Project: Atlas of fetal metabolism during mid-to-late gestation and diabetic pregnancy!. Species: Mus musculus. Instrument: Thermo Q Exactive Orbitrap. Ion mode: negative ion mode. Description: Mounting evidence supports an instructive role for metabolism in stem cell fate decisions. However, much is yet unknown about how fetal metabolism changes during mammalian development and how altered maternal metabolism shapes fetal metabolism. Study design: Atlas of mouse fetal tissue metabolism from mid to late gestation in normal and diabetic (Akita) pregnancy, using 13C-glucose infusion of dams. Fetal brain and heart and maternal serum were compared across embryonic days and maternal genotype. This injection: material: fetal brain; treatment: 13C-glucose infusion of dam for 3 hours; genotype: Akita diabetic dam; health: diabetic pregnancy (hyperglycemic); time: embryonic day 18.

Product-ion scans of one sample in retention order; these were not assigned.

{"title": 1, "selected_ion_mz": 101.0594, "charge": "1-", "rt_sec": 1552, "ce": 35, "peakList": {"57.033": 84.7,"59.012": 100.0,"59.024": 43.4,"60.008": 49.8,"97.977": 16.7}}

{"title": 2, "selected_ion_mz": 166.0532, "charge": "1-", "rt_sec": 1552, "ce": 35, "peakList": {"68.994": 6.1,"79.956": 34.6,"79.976": 0.7,"80.964": 3.1,"122.966": 1.2,"166.053": 100.0}}

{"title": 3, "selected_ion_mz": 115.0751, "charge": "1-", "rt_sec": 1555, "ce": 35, "peakList": {"59.085": 5.0,"68.994": 11.9,"71.012": 100.0,"71.049": 16.4,"72.016": 6.7,"78.001": 5.6,"88.926": 6.3,"91.103": 5.5,"101.960": 6.0,"115.075": 56.6}}

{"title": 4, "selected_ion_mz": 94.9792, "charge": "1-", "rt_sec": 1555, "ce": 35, "peakList": {"76.969": 100.0,"94.979": 64.8}}

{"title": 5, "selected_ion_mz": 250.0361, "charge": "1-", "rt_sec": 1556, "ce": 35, "peakList": {"79.956": 2.5,"166.053": 100.0}}

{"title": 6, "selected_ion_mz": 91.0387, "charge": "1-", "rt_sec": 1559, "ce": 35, "peakList": {"59.012": 14.5,"74.989": 100.0,"75.961": 7.3}}

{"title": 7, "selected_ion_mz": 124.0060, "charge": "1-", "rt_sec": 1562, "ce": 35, "peakList": {"50.079": 35.9,"55.463": 32.9,"64.339": 40.0,"69.209": 45.6,"82.600": 37.0,"124.006": 100.0}}

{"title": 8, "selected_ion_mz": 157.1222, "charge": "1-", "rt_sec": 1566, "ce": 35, "peakList": {"70.095": 2.6,"90.970": 12.8,"113.059": 9.5,"135.179": 3.3,"157.122": 100.0}}

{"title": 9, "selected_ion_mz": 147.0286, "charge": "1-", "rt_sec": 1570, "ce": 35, "peakList": {"56.482": 58.0,"59.689": 57.1,"109.222": 63.1,"118.632": 56.2,"127.418": 68.4,"130.731": 63.2,"147.028": 100.0}}

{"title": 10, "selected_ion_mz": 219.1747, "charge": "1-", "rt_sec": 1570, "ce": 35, "peakList": {"219.092": 1.4,"219.115": 0.7,"219.140": 1.3,"219.175": 100.0,"219.219": 1.1,"219.246": 0.7,"219.271": 0.9}}

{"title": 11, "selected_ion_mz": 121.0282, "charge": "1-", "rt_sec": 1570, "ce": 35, "peakList": {"79.956": 11.2,"93.033": 39.0,"94.991": 25.7,"121.028": 100.0}}

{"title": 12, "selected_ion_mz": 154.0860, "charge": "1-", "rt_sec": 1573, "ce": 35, "peakList": {"69.099": 7.5,"127.025": 18.7,"127.075": 9.4,"154.086": 100.0}}

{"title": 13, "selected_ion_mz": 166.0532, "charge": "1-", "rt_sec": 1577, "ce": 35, "peakList": {"68.994": 5.0,"79.956": 34.3,"80.964": 2.8,"122.966": 1.7,"166.053": 100.0}}

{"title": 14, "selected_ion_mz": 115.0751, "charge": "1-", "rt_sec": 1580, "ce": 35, "peakList": {"68.994": 10.1,"71.012": 100.0,"71.049": 10.4,"78.905": 4.6,"115.075": 45.6}}

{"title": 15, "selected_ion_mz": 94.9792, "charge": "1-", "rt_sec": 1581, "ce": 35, "peakList": {"76.969": 100.0,"94.979": 67.6}}

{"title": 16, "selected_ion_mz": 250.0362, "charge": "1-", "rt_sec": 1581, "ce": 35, "peakList": {"79.956": 2.3,"166.053": 100.0}}

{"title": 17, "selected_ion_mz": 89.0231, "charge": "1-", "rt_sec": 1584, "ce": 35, "peakList": {"51.695": 2.8,"58.532": 3.3,"58.913": 3.6,"67.372": 4.3,"89.023": 100.0}}

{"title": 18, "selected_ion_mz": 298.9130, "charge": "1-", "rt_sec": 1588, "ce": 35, "peakList": {"76.898": 4.4,"93.013": 4.5,"161.805": 3.9,"173.993": 4.0,"214.914": 15.1,"232.924": 11.4,"280.903": 100.0,"298.914": 14.2}}

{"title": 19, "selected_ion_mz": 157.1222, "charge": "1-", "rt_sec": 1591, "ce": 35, "peakList": {"61.889": 2.1,"90.970": 12.5,"113.060": 11.1,"157.122": 100.0}}

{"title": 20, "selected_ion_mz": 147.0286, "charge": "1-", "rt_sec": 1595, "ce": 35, "peakList": {"68.994": 58.2,"70.979": 60.2,"95.937": 68.5,"147.028": 100.0}}

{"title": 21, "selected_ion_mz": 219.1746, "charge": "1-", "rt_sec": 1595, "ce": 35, "peakList": {"219.079": 1.1,"219.115": 1.2,"219.175": 100.0,"219.211": 1.0,"219.216": 0.8,"219.260": 1.4}}

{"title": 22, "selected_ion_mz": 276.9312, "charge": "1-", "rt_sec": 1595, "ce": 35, "peakList": {"206.158": 4.0,"240.910": 6.8,"258.920": 30.2,"276.931": 100.0}}

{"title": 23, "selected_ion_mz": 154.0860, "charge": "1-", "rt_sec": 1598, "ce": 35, "peakList": {"63.039": 8.8,"82.879": 8.2,"85.003": 15.5,"110.059": 9.3,"118.884": 8.6,"127.025": 20.2,"146.081": 7.8,"154.086": 100.0}}

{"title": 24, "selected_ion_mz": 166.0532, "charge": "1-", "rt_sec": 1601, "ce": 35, "peakList": {"68.994": 5.0,"79.956": 35.4,"80.964": 3.3,"122.966": 1.3,"166.053": 100.0}}

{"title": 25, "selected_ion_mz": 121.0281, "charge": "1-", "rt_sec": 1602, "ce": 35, "peakList": {"93.033": 48.2,"94.992": 26.6,"121.028": 100.0}}

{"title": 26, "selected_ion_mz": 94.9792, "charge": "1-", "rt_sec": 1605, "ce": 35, "peakList": {"76.969": 100.0,"94.979": 74.7}}

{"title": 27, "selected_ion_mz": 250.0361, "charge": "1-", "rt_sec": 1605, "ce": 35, "peakList": {"79.956": 3.1,"166.053": 100.0}}

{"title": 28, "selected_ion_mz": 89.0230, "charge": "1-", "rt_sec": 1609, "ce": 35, "peakList": {"71.012": 6.0,"73.010": 5.6,"80.110": 3.9,"89.023": 100.0}}

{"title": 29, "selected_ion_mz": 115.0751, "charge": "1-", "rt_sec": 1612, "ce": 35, "peakList": {"68.994": 12.0,"69.083": 5.7,"71.012": 100.0,"71.049": 21.3,"108.120": 6.3,"115.075": 53.6}}

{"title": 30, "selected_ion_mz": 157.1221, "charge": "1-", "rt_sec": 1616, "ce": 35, "peakList": {"90.970": 19.2,"93.054": 2.6,"112.868": 3.5,"113.060": 12.5,"132.058": 3.2,"132.890": 2.7,"157.122": 100.0}}

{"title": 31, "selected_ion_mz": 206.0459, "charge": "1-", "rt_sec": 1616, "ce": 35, "peakList": {"79.956": 5.5,"166.053": 100.0}}

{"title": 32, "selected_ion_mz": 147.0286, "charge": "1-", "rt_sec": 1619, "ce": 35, "peakList": {"54.896": 53.1,"87.007": 65.5,"91.987": 68.4,"143.047": 64.3,"147.027": 100.0}}

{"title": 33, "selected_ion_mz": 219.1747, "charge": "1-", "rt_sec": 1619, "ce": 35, "peakList": {"219.080": 0.8,"219.114": 1.1,"219.131": 1.1,"219.175": 100.0,"219.209": 1.4,"219.260": 1.4}}

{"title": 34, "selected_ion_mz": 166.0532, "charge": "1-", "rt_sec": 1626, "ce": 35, "peakList": {"68.994": 5.7,"79.956": 37.4,"80.964": 3.1,"122.966": 1.4,"166.053": 100.0}}

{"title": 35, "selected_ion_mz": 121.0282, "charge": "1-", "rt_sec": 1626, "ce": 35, "peakList": {"79.956": 10.7,"93.033": 35.7,"94.992": 17.1,"121.028": 100.0}}

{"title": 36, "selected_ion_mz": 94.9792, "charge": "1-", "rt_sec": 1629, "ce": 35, "peakList": {"76.969": 100.0,"94.979": 77.5}}

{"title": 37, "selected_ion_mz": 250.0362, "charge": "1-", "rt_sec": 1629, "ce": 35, "peakList": {"79.956": 2.3,"166.053": 100.0}}

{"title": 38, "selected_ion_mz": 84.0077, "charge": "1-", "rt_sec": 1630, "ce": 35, "peakList": {"57.889": 90.9,"65.087": 100.0}}

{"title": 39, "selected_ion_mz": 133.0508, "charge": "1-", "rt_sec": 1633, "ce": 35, "peakList": {"118.078": 14.6,"133.051": 100.0}}

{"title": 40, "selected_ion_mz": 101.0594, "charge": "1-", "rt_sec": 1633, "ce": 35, "peakList": {"57.033": 75.9,"59.013": 62.9,"59.024": 23.0,"60.008": 100.0}}

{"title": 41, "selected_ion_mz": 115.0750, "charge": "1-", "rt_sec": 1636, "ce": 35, "peakList": {"59.012": 4.3,"68.994": 11.5,"71.012": 100.0,"71.049": 13.7,"115.075": 42.4}}

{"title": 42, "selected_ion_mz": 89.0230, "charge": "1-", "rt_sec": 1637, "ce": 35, "peakList": {"59.013": 4.8,"73.010": 5.7,"89.023": 100.0}}

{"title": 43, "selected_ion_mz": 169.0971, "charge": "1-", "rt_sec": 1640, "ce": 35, "peakList": {"71.012": 6.2,"111.897": 2.6,"119.049": 2.7,"125.096": 4.8,"169.097": 100.0}}

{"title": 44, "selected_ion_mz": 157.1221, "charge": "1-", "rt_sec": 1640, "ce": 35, "peakList": {"90.970": 16.1,"113.059": 13.0,"157.122": 100.0}}

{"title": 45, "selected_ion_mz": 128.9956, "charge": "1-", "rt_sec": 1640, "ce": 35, "peakList": {"53.961": 2.1,"58.921": 2.2,"58.993": 77.4,"68.994": 69.1,"69.910": 2.1,"85.028": 8.9,"128.996": 100.0}}

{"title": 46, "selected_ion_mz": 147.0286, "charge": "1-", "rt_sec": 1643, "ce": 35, "peakList": {"68.994": 72.5,"104.098": 75.1,"117.966": 82.4,"147.028": 100.0}}

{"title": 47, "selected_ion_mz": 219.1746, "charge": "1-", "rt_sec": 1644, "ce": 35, "peakList": {"219.089": 1.3,"219.129": 0.7,"219.175": 100.0,"219.210": 1.6,"219.269": 1.1}}

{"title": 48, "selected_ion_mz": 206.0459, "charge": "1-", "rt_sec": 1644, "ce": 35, "peakList": {"56.994": 2.1,"79.956": 6.8,"166.053": 100.0}}

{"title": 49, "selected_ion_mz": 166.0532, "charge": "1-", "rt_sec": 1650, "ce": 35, "peakList": {"68.994": 5.7,"79.956": 39.6,"80.964": 3.4,"122.966": 1.5,"166.053": 100.0}}

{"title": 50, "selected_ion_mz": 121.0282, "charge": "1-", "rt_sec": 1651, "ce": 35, "peakList": {"79.955": 9.0,"93.033": 32.1,"94.991": 20.7,"121.028": 100.0}}

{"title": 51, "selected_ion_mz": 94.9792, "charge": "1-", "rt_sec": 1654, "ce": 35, "peakList": {"76.969": 100.0,"94.979": 76.8}}

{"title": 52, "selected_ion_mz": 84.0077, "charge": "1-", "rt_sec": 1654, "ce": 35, "peakList": {"51.533": 92.2,"54.894": 97.5,"67.559": 94.6,"68.651": 94.9,"73.326": 100.0}}

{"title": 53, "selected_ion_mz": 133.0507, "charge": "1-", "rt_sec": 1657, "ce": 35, "peakList": {"90.970": 14.2,"133.051": 100.0}}

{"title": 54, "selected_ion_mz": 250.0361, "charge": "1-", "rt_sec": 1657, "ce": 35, "peakList": {"79.956": 3.8,"166.053": 100.0}}

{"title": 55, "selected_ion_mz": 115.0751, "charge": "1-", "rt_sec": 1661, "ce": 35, "peakList": {"68.994": 8.3,"71.012": 100.0,"71.049": 11.8,"115.075": 34.3}}

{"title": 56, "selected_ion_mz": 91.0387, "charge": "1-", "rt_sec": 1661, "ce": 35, "peakList": {"59.012": 16.6,"71.012": 5.1,"74.989": 100.0,"75.961": 16.8}}

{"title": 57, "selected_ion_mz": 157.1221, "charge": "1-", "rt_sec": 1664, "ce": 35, "peakList": {"90.970": 20.1,"113.060": 14.1,"134.973": 3.3,"157.122": 100.0}}

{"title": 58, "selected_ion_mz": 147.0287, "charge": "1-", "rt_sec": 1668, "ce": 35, "peakList": {"55.252": 36.5,"91.243": 64.1,"119.024": 48.5,"130.629": 40.6,"147.028": 100.0}}

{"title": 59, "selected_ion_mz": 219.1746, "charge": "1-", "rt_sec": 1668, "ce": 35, "peakList": {"219.081": 1.0,"219.118": 0.6,"219.140": 1.3,"219.175": 100.0,"219.219": 1.0,"219.260": 1.3}}

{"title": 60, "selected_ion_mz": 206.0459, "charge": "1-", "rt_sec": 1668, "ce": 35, "peakList": {"79.956": 8.2,"166.053": 100.0}}

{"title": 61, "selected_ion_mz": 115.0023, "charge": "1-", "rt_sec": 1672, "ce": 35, "peakList": {"68.994": 11.6,"71.012": 100.0,"71.049": 6.2,"88.928": 5.1,"100.018": 6.8,"110.109": 5.7,"115.002": 7.4}}

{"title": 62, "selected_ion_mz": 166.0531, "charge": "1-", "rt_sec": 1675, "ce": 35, "peakList": {"68.994": 5.4,"79.956": 35.4,"80.964": 3.2,"122.966": 1.3,"166.053": 100.0}}

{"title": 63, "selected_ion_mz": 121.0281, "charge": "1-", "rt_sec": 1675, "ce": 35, "peakList": {"58.944": 7.0,"63.072": 6.3,"79.956": 8.2,"93.033": 31.3,"94.991": 10.7,"121.028": 100.0}}

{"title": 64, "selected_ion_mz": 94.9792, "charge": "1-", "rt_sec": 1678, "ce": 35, "peakList": {"76.969": 100.0,"94.979": 77.3}}

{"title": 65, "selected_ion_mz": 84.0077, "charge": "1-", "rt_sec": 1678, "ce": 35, "peakList": {"54.522": 90.4,"60.872": 81.1,"61.745": 80.1,"70.442": 99.0,"74.113": 100.0}}
